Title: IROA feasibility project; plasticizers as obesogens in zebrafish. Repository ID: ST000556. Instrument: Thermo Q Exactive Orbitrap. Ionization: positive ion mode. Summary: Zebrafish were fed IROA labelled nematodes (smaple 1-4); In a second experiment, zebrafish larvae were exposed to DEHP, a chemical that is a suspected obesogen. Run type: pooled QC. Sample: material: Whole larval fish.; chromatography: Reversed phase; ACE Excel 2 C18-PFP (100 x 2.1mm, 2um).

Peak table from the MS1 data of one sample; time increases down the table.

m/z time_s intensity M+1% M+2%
180.086 44 1.3e6 7 -
152.037 44 9.8e5 - -
173.129 44 2.8e5 - -
105.055 44 2.7e5 - -
186.053 44 1.7e5 - -
407.075 44 1.6e5 - -
196.081 44 1.3e5 - -
468.142 44 5.9e5 16 -
446.160 44 2.6e5 - -
123.065 44 2.0e5 - -
200.044 44 1.9e5 - -
467.145 44 1.5e5 - -
484.114 45 2.4e5 - -
233.063 45 1.7e5 - -
157.169 45 1.3e6 11 -
186.016 45 6.2e5 - -
263.086 45 3.5e5 - -
338.050 45 2.5e5 - -
372.086 45 2.3e5 - -
366.070 45 1.4e5 - -
350.104 45 1.3e5 - -
122.069 45 1.2e6 3 -
192.024 45 1.2e6 7 -
177.087 45 1.1e6 6 -
207.998 45 5.3e5 - -
227.063 45 2.5e5 - -
252.106 45 2.4e5 - -
219.047 45 2.0e5 - -
449.125 45 1.3e5 - -
122.027 45 1.2e6 - -
120.076 45 9.7e5 - -
154.134 45 3.7e5 - -
537.196 45 2.8e5 18 -
210.967 45 1.9e5 - -
199.069 45 1.5e5 - -
149.057 45 1.4e5 - -
140.045 45 2.4e5 - -
230.060 45 2.3e5 - -
257.024 45 1.4e5 - -
220.105 46 9.5e5 9 -
110.029 46 6.8e5 - -
220.066 46 5.8e5 - -
150.112 46 5.6e5 - -
178.107 46 4.9e5 - -
210.017 46 4.2e5 - -
255.027 46 3.2e5 - -
245.073 46 2.6e5 - -
236.041 46 2.4e5 - -
194.995 46 2.4e5 - -
143.054 46 2.3e5 - -
225.991 46 2.0e5 - -
98.995 46 2.0e5 - -
325.054 46 1.9e5 - -
191.066 46 1.7e5 - -
120.102 46 9.0e5 - -
236.079 46 4.4e5 - -
177.100 46 2.1e5 - -
265.056 46 1.9e5 - -
373.180 46 1.9e5 - -
149.033 46 1.6e5 - -
205.024 46 8.8e5 - -
309.128 46 4.5e5 - -
149.026 46 4.4e5 - -
220.997 46 2.9e5 - -
175.071 46 2.0e5 - -
181.008 46 1.6e5 - -
306.213 46 5.3e5 14 15
180.043 46 3.9e5 - -
113.071 46 3.3e5 - -
315.164 46 2.8e5 - -
292.150 46 2.6e5 29 -
305.113 46 1.8e5 - -
337.184 46 1.3e5 - -
158.040 46 1.3e5 - -
144.992 47 5.5e5 - -
164.128 47 3.0e5 - -
98.024 47 1.9e5 - -
126.037 47 1.8e5 - -
70.065 47 1.6e5 - -
237.180 47 1.3e5 - -
159.026 47 8.5e5 - -
105.026 47 1.9e5 - -
93.055 47 1.2e6 4 -
75.044 47 5.2e5 - -
117.066 47 3.4e5 - -
88.521 47 2.6e5 - -
237.038 47 2.5e5 - -
160.964 47 1.6e5 - -
281.207 47 1.6e5 - -
177.007 47 7.2e5 - -
112.028 47 6.6e5 - -
139.531 47 6.2e5 - -
156.036 47 5.4e5 15 -
100.029 47 3.0e5 - -
143.063 47 1.4e5 - -
131.001 47 1.4e5 - -
273.120 47 6.6e5 11 4
95.523 47 5.1e5 - -
104.528 47 3.5e5 - -
134.027 47 3.5e5 - -
207.097 47 1.6e5 - -
130.526 47 1.6e5 - -
137.045 47 1.4e5 - -
310.112 48 2.7e5 - -
100.050 48 2.5e5 - -
192.979 48 1.8e5 - -
145.026 48 1.6e5 - -
134.081 48 1.1e6 7 -
79.018 48 9.8e5 - -
181.032 48 7.7e5 - -
203.138 48 1.9e5 - -
91.039 48 1.6e5 - -
148.038 48 7.9e5 - -
119.083 48 7.3e5 - -
116.046 48 6.3e5 - -
162.076 48 3.3e5 - -
159.969 48 3.2e5 - -
117.055 48 3.1e5 - -
128.521 48 2.4e5 - -
161.093 48 2.2e5 - -
137.527 48 1.4e5 - -
170.033 48 1.4e5 - -
192.046 48 3.8e5 15 -
230.072 48 3.6e5 - -
141.036 48 2.4e5 - -
130.966 48 1.7e5 - -
145.096 48 1.5e5 - -
252.067 48 1.3e5 - -
222.096 49 2.6e5 - -
249.027 49 6.1e5 6 -
413.097 49 3.9e5 - -
140.538 49 1.3e6 - -
81.033 49 9.1e5 8 -
192.035 49 7.5e5 14 -
203.031 49 6.6e5 - -
204.086 49 5.3e5 7 -
263.071 49 4.4e5 17 -
274.081 49 3.6e5 - -
132.035 49 3.6e5 - -
103.039 49 2.8e5 - -
244.078 49 2.6e5 - -
351.125 49 2.6e5 - -
225.107 49 2.4e5 - -
189.073 49 2.3e5 - -
123.544 49 2.0e5 - -
188.091 49 1.4e5 - -
382.054 49 1.3e5 - -
147.065 49 1.1e6 - -
111.044 49 9.9e5 4 -
329.142 49 8.8e5 17 -
122.528 49 8.3e5 - -
274.068 49 6.2e5 25 -
265.000 49 4.2e5 - -
178.053 49 3.7e5 - -
191.102 49 3.6e5 - -
131.070 49 3.2e5 - -
204.562 49 3.2e5 - -
237.062 49 3.1e5 30 -
83.049 49 2.7e5 - -
263.052 49 2.2e5 - -
258.094 49 2.1e5 - -
111.518 49 1.7e5 - -
162.112 49 1.6e5 - -
280.081 49 1.5e5 - -
176.059 49 1.5e5 - -
149.081 49 1.4e5 - -
155.028 49 5.6e5 - -
143.543 49 2.8e5 - -
111.020 49 2.0e5 - -
186.045 49 1.4e5 - -
115.087 49 8.9e5 - -
105.104 49 5.6e5 - -
152.047 49 4.7e5 - -
193.070 49 4.5e5 - -
193.054 49 2.5e5 - -
215.052 49 1.9e5 - -
210.096 49 1.5e5 - -
182.048 50 1.3e6 - -
121.068 50 4.9e5 - -
106.111 50 3.7e5 - -
89.034 50 2.0e5 - -
259.074 50 1.7e5 - -
156.026 50 2.1e5 - -
133.049 50 1.0e6 - -
205.082 50 5.2e5 - -
176.066 50 2.7e5 - -
91.027 50 2.3e5 - -
154.026 50 6.1e5 - -
160.034 50 4.4e5 - -
173.042 50 3.9e5 - -
177.041 50 3.1e5 - -
384.142 50 2.6e5 - -
200.023 50 2.5e5 - -
124.525 50 2.0e5 - -
71.073 50 1.7e5 - -
92.522 50 1.5e5 - -
192.575 50 2.6e5 - -
81.521 51 4.0e5 - -
365.105 51 2.3e5 - -
221.113 51 1.9e5 - -
